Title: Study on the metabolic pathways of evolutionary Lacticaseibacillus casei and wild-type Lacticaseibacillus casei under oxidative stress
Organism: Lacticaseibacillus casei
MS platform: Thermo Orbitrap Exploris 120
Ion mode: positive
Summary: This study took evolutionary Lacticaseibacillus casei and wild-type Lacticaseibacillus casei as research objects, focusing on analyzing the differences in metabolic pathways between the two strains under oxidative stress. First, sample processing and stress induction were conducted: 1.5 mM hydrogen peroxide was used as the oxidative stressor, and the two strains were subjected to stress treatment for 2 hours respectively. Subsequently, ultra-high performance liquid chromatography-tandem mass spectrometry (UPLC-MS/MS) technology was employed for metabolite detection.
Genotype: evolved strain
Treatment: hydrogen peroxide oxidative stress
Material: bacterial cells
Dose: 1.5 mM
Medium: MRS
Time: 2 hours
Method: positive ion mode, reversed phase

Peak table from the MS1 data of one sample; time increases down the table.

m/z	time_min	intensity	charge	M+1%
100.0138	7.37	3.9e6	-	-
158.9860	7.37	3.8e6	-	-
208.0149	7.37	2.4e6	1	21
140.9616	7.37	2.0e6	-	-
91.0086	7.37	1.1e7	-	-
98.0135	7.37	4.5e6	-	-
392.2305	7.37	2.8e6	2	43
78.9989	7.37	2.7e6	-	-
110.0231	7.37	2.5e6	-	-
89.5099	7.37	2.2e6	-	-
328.2338	7.37	2.2e6	-	-
273.9168	7.37	2.1e6	-	-
82.0222	7.38	1.2e7	-	-
83.5170	7.38	4.5e6	-	-
157.9884	7.38	2.7e6	-	-
110.5415	7.38	2.3e6	-	-
125.9862	7.38	1.4e7	1	4
195.9933	7.38	4.6e6	-	-
70.0126	7.38	4.5e6	-	-
102.5324	7.38	2.7e6	-	-
82.0191	7.38	2.6e6	-	-
130.5216	7.39	6.3e6	-	-
119.0136	7.39	2.8e6	-	-
91.0275	7.39	2.5e6	-	-
110.0083	7.39	3.1e6	-	-
123.0487	7.39	2.3e6	-	-
201.9756	7.40	4.3e6	-	-
266.9378	7.40	5.4e6	1	15
225.9113	7.40	2.6e6	-	-
203.9710	7.40	2.1e6	-	-
82.0222	7.41	9.2e6	-	-
116.5241	7.41	2.7e6	-	-
89.5067	7.43	8.7e6	-	-
82.0224	7.43	3.5e6	-	-
118.0862	7.48	7.1e6	-	-
100.5099	7.48	1.9e6	-	-
282.9100	7.48	2.5e6	1	17
89.5067	7.49	1.0e7	-	-
110.0200	7.51	1.2e7	-	-
89.5067	7.53	1.2e7	-	-
